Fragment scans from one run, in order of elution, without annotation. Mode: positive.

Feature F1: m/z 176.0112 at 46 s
1) 146.010(10)
2) 125.012(11)
3) 116.006(22)
4) 104.014(29)
5) 102.954(7)
6) 96.012(7)
7) 95.011(100)
8) 86.996(7)
9) 86.007(18)
10) 77.984(6)

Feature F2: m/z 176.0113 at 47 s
1) 146.009(9)
2) 116.007(66)
3) 107.001(6)
4) 104.015(29)
5) 96.001(14)
6) 95.010(100)
7) 86.994(9)
8) 86.005(50)
9) 77.990(7)
10) 76.996(6)

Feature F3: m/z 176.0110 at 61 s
1) 155.021(7)
2) 146.008(20)
3) 125.011(16)
4) 116.007(54)
5) 104.015(33)
6) 102.957(7)
7) 95.999(12)
8) 95.009(100)
9) 86.994(15)
10) 86.005(30)

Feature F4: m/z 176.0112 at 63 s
1) 146.008(8)
2) 125.011(11)
3) 116.007(44)
4) 104.015(14)
5) 97.997(6)
6) 96.011(11)
7) 95.009(100)
8) 86.993(25)
9) 86.004(42)
10) 73.982(7)

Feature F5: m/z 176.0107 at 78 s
1) 146.008(13)
2) 125.013(7)
3) 116.007(50)
4) 104.015(35)
5) 96.004(7)
6) 95.010(100)
7) 86.993(9)
8) 86.004(29)
9) 82.971(7)
10) 76.997(9)

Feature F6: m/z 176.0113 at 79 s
1) 125.012(19)
2) 116.006(25)
3) 108.009(6)
4) 107.005(6)
5) 104.016(24)
6) 95.010(100)
7) 87.996(6)
8) 86.995(22)
9) 86.001(20)
10) 77.000(12)

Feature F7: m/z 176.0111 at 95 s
1) 125.017(12)
2) 116.008(22)
3) 107.005(13)
4) 104.014(71)
5) 96.003(18)
6) 95.011(100)
7) 86.996(21)
8) 86.006(26)
9) 79.920(8)
10) 77.000(23)

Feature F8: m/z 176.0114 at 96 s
1) 137.014(7)
2) 125.013(18)
3) 116.008(43)
4) 107.003(6)
5) 104.016(48)
6) 95.010(100)
7) 86.994(11)
8) 86.005(96)
9) 77.991(6)
10) 77.000(15)

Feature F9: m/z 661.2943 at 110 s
1) 385.203(45)
2) 368.195(20)
3) 367.193(54)
4) 358.211(16)
5) 357.208(71)
6) 349.182(16)
7) 339.200(100)
8) 213.168(24)
9) 145.103(21)
10) 79.021(18)

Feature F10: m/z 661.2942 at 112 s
1) 385.200(17)
2) 367.195(44)
3) 357.208(64)
4) 349.183(13)
5) 340.205(16)
6) 339.198(100)
7) 321.185(15)
8) 161.133(14)
9) 145.102(30)
10) 79.022(19)

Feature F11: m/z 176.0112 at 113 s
1) 165.986(6)
2) 146.009(15)
3) 137.004(6)
4) 116.009(21)
5) 109.984(8)
6) 104.014(45)
7) 96.001(20)
8) 95.010(100)
9) 86.004(43)
10) 77.002(15)

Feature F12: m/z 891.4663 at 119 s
1) 385.202(33)
2) 367.191(48)
3) 357.209(82)
4) 340.203(22)
5) 339.198(100)
6) 321.189(16)
7) 147.139(38)
8) 145.102(15)
9) 129.130(31)
10) 111.118(25)

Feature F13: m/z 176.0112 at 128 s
1) 146.008(21)
2) 125.010(10)
3) 116.006(26)
4) 104.016(63)
5) 95.999(11)
6) 95.011(100)
7) 86.995(10)
8) 86.003(31)
9) 77.987(14)
10) 76.997(10)

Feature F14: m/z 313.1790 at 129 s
1) 278.142(96)
2) 250.149(46)
3) 236.128(54)
4) 232.140(46)
5) 192.105(100)
6) 147.082(48)
7) 145.104(42)
8) 133.066(100)
9) 131.086(51)
10) 112.038(46)

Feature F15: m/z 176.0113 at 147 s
1) 144.896(4)
2) 116.994(5)
3) 116.006(32)
4) 104.017(29)
5) 97.007(7)
6) 95.009(100)
7) 86.995(4)
8) 86.005(37)
9) 76.998(5)
10) 70.980(4)

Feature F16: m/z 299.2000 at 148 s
1) 282.175(100)
2) 265.143(61)
3) 264.159(97)
4) 247.136(83)
5) 246.148(63)
6) 205.120(30)
7) 107.086(43)
8) 95.051(32)
9) 93.071(39)
10) 91.055(37)

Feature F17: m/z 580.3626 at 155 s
1) 304.152(32)
2) 300.122(56)
3) 283.174(26)
4) 282.171(100)
5) 265.165(33)
6) 264.158(51)
7) 247.129(36)
8) 246.153(28)
9) 177.092(15)
10) 158.105(15)

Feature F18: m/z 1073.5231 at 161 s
1) 645.362(28)
2) 470.338(23)
3) 469.331(100)
4) 451.320(91)
5) 433.310(38)
6) 423.327(20)
7) 405.318(41)
8) 235.168(28)
9) 217.159(20)
10) 187.150(20)

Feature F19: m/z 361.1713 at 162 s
1) 283.153(16)
2) 266.147(22)
3) 265.145(100)
4) 247.133(96)
5) 159.119(24)
6) 159.082(24)
7) 143.084(31)
8) 131.084(18)
9) 125.097(29)
10) 79.021(90)

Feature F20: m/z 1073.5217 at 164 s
1) 645.366(22)
2) 469.333(100)
3) 452.324(24)
4) 451.322(84)
5) 433.312(32)
6) 421.315(21)
7) 405.318(41)
8) 235.170(36)
9) 217.160(30)
10) 187.148(23)

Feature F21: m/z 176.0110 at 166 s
1) 146.008(15)
2) 125.012(13)
3) 119.924(11)
4) 116.007(32)
5) 104.013(35)
6) 95.010(100)
7) 86.994(30)
8) 86.003(29)
9) 77.990(21)
10) 77.000(17)

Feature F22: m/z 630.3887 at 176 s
1) 363.217(100)
2) 259.170(40)
3) 241.160(63)
4) 213.166(54)
5) 199.148(39)
6) 161.096(45)
7) 157.102(39)
8) 147.117(46)
9) 133.102(65)
10) 119.086(73)

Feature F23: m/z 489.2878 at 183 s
1) 453.263(26)
2) 207.139(26)
3) 189.129(30)
4) 185.134(21)
5) 161.136(25)
6) 147.119(21)
7) 131.086(24)
8) 121.103(100)
9) 107.084(20)
10) 81.073(20)

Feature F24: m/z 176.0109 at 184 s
1) 146.008(16)
2) 125.012(25)
3) 116.006(31)
4) 104.016(25)
5) 96.003(5)
6) 95.010(100)
7) 86.993(5)
8) 86.004(26)
9) 77.990(9)
10) 77.001(10)

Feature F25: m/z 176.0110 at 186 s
1) 146.008(13)
2) 125.011(9)
3) 116.007(26)
4) 104.016(34)
5) 96.001(12)
6) 95.011(100)
7) 86.995(13)
8) 86.005(35)
9) 77.001(8)
10) 72.995(5)

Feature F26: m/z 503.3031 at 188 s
1) 207.140(29)
2) 185.134(38)
3) 161.133(44)
4) 157.104(32)
5) 147.121(44)
6) 135.120(35)
7) 133.103(42)
8) 121.103(100)
9) 107.086(55)
10) 105.073(47)

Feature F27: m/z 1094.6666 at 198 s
1) 577.265(26)
2) 293.175(100)
3) 273.187(65)
4) 197.117(35)
5) 165.093(70)
6) 159.116(33)
7) 153.091(27)
8) 145.103(21)
9) 121.102(26)
10) 109.102(22)

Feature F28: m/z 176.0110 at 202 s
1) 146.008(4)
2) 125.011(27)
3) 116.006(22)
4) 107.992(5)
5) 104.015(16)
6) 96.000(6)
7) 95.010(100)
8) 87.997(4)
9) 86.995(18)
10) 86.004(24)

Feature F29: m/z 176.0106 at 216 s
1) 146.013(10)
2) 125.013(12)
3) 118.011(6)
4) 116.007(23)
5) 108.994(6)
6) 104.015(17)
7) 96.002(12)
8) 95.010(100)
9) 86.995(17)
10) 86.005(17)

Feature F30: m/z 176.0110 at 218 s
1) 129.004(7)
2) 125.011(19)
3) 118.994(7)
4) 116.008(56)
5) 104.016(61)
6) 103.986(6)
7) 95.010(100)
8) 86.996(13)
9) 86.006(31)
10) 84.036(9)

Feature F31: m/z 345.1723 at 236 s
1) 297.150(23)
2) 281.150(19)
3) 269.155(100)
4) 268.150(45)
5) 255.138(32)
6) 254.131(22)
7) 253.121(21)
8) 239.108(21)
9) 211.077(30)
10) 193.098(26)

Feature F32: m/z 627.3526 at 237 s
1) 627.350(64)
2) 387.136(4)
3) 386.165(13)
4) 385.162(100)
5) 368.155(4)
6) 367.156(5)
7) 350.237(3)
8) 317.114(4)
9) 273.160(3)
10) 265.172(9)

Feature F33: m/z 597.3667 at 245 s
1) 361.166(34)
2) 343.158(24)
3) 331.156(32)
4) 325.144(28)
5) 297.149(24)
6) 285.150(52)
7) 267.139(100)
8) 257.156(25)
9) 225.092(27)
10) 179.106(22)

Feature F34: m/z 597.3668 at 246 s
1) 361.163(53)
2) 343.155(74)
3) 285.152(79)
4) 280.141(42)
5) 268.141(49)
6) 267.137(100)
7) 252.114(42)
8) 251.106(35)
9) 243.100(33)
10) 153.056(44)

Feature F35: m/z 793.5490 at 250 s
1) 775.525(10)
2) 389.274(21)
3) 388.271(100)
4) 370.257(36)
5) 322.239(12)
6) 310.237(32)
7) 292.226(9)
8) 144.066(65)
9) 126.055(23)
10) 84.045(32)

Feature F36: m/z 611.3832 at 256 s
1) 361.166(29)
2) 343.158(28)
3) 331.156(27)
4) 325.147(24)
5) 315.163(19)
6) 297.149(21)
7) 285.151(49)
8) 267.139(100)
9) 257.153(21)
10) 179.106(18)

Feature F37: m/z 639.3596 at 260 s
1) 343.157(11)
2) 325.148(13)
3) 315.160(41)
4) 301.145(8)
5) 297.150(30)
6) 269.154(7)
7) 258.160(17)
8) 257.154(100)
9) 257.120(13)
10) 255.140(11)

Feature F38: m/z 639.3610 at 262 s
1) 315.160(38)
2) 297.150(30)
3) 284.143(9)
4) 269.157(10)
5) 258.156(12)
6) 257.154(100)
7) 257.118(19)
8) 227.146(8)
9) 211.113(13)
10) 133.104(11)

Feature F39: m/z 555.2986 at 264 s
1) 295.142(40)
2) 267.142(68)
3) 253.119(100)
4) 249.091(71)
5) 225.095(32)
6) 218.109(34)
7) 161.062(31)
8) 95.089(33)
9) 93.071(40)
10) 91.056(46)

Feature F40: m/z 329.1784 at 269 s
1) 265.157(44)
2) 231.139(100)
3) 197.097(96)
4) 180.098(48)
5) 171.081(61)
6) 167.086(44)
7) 165.070(63)
8) 154.079(54)
9) 142.077(42)
10) 129.069(51)

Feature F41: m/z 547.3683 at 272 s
1) 329.171(68)
2) 311.168(34)
3) 265.157(31)
4) 255.137(100)
5) 226.132(36)
6) 225.130(38)
7) 183.073(29)
8) 159.084(33)
9) 156.092(30)
10) 143.080(30)

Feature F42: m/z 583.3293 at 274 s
1) 385.166(100)
2) 371.235(22)
3) 268.147(20)
4) 254.127(18)
5) 253.123(79)
6) 237.162(18)
7) 223.110(17)
8) 193.100(15)
9) 170.107(14)
10) 109.103(23)

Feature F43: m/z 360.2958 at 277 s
1) 282.275(33)
2) 266.256(7)
3) 163.152(7)
4) 154.971(8)
5) 128.118(11)
6) 111.081(9)
7) 100.077(8)
8) 93.074(7)
9) 83.089(13)
10) 79.022(100)

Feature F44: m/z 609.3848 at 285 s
1) 313.180(26)
2) 296.172(16)
3) 295.170(100)
4) 285.184(7)
5) 277.159(13)
6) 267.174(22)
7) 265.159(9)
8) 239.181(7)
9) 225.129(12)
10) 211.112(10)

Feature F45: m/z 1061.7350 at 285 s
1) 314.185(6)
2) 313.181(32)
3) 299.166(6)
4) 296.174(22)
5) 295.170(100)
6) 285.187(8)
7) 277.160(13)
8) 267.174(14)
9) 265.162(7)
10) 225.128(14)

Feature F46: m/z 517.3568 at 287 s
1) 317.175(26)
2) 299.165(100)
3) 281.151(34)
4) 257.154(33)
5) 239.143(25)
6) 211.112(63)
7) 195.102(43)
8) 177.091(71)
9) 175.077(30)
10) 149.098(32)

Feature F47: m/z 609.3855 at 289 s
1) 313.185(23)
2) 296.174(10)
3) 295.170(100)
4) 277.158(10)
5) 267.172(17)
6) 239.144(6)
7) 225.128(10)
8) 224.158(6)
9) 197.096(9)
10) 171.079(7)

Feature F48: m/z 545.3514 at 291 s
1) 466.556(20)
2) 299.163(44)
3) 267.147(32)
4) 240.143(19)
5) 239.144(100)
6) 225.128(19)
7) 223.152(17)
8) 211.152(41)
9) 169.096(19)
10) 161.063(17)

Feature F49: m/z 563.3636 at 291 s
1) 327.161(21)
2) 300.172(20)
3) 299.165(74)
4) 240.153(34)
5) 239.145(100)
6) 225.123(18)
7) 197.098(16)
8) 149.096(12)
9) 133.096(16)
10) 131.088(12)

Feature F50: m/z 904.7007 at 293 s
1) 904.687(91)
2) 347.279(10)
3) 289.245(7)
4) 232.203(8)
5) 231.197(30)
6) 175.134(6)
7) 174.158(10)
8) 173.155(100)
9) 117.092(10)
10) 115.112(22)

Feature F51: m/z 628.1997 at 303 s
1) 429.093(24)
2) 371.108(54)
3) 359.031(42)
4) 355.072(85)
5) 300.065(21)
6) 299.063(97)
7) 285.012(40)
8) 225.044(100)
9) 223.064(34)
10) 91.059(35)

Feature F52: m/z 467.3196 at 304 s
1) 467.317(74)
2) 268.145(29)
3) 267.141(100)
4) 253.123(13)
5) 252.116(16)
6) 251.110(10)
7) 239.145(10)
8) 211.073(15)
9) 199.074(14)
10) 198.069(43)

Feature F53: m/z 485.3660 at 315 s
1) 286.195(10)
2) 285.188(100)
3) 204.148(6)
4) 203.146(20)
5) 187.110(7)
6) 185.134(11)
7) 170.112(8)
8) 161.098(28)
9) 155.088(6)
10) 83.051(6)

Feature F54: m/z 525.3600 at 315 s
1) 326.186(34)
2) 325.181(100)
3) 307.175(16)
4) 285.192(12)
5) 173.027(7)
6) 171.117(8)
7) 130.082(10)
8) 97.102(7)
9) 83.050(8)
10) 72.044(8)

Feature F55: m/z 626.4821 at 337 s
1) 455.302(9)
2) 454.297(40)
3) 436.284(3)
4) 245.066(12)
5) 244.062(100)
6) 243.051(3)
7) 240.068(3)
8) 226.051(13)
9) 198.054(4)

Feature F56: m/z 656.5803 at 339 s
1) 222.228(27)
2) 206.199(13)
3) 205.195(100)
4) 150.136(13)
5) 149.133(75)
6) 135.117(16)
7) 123.115(14)
8) 121.105(13)
9) 107.084(27)
10) 93.071(7)

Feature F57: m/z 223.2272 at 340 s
1) 206.205(15)
2) 150.137(100)
3) 149.135(26)
4) 149.067(11)
5) 123.115(14)
6) 107.084(16)
7) 105.071(24)
8) 105.044(22)
9) 93.073(18)
10) 79.057(14)

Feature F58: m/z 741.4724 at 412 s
1) 664.466(44)
2) 663.458(100)
3) 608.398(25)
4) 607.398(57)
5) 551.332(44)
6) 495.268(94)
7) 439.208(61)
8) 384.152(18)
9) 383.143(34)
10) 327.082(25)

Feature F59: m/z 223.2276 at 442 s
1) 206.195(12)
2) 150.137(100)
3) 149.130(8)
4) 123.123(17)
5) 122.105(11)
6) 109.102(12)
7) 108.089(27)
8) 105.048(10)
9) 95.089(11)
10) 93.070(13)

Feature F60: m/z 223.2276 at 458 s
1) 151.140(10)
2) 150.137(100)
3) 149.134(43)
4) 124.123(9)
5) 108.096(11)
6) 107.086(16)
7) 104.125(10)
8) 93.070(17)
9) 92.056(17)
10) 82.070(12)

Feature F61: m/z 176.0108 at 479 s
1) 146.008(10)
2) 125.011(16)
3) 116.007(36)
4) 104.015(39)
5) 96.007(6)
6) 95.010(100)
7) 86.995(7)
8) 86.005(39)
9) 77.989(5)
10) 77.000(7)

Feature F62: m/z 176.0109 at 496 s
1) 125.012(8)
2) 116.007(23)
3) 104.015(25)
4) 98.046(5)
5) 97.003(7)
6) 95.010(100)
7) 86.991(14)
8) 86.004(30)
9) 79.022(5)
10) 77.000(27)

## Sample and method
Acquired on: Maxis II HD Bruker q-TOF
Preparation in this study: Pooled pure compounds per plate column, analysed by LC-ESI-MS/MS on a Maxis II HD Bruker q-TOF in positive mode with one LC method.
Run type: standard
Material: 2-[2-(3,5-dimethyl-2-oxocyclohexyl)-6-oxooxan-4-yl]acetamide
Project: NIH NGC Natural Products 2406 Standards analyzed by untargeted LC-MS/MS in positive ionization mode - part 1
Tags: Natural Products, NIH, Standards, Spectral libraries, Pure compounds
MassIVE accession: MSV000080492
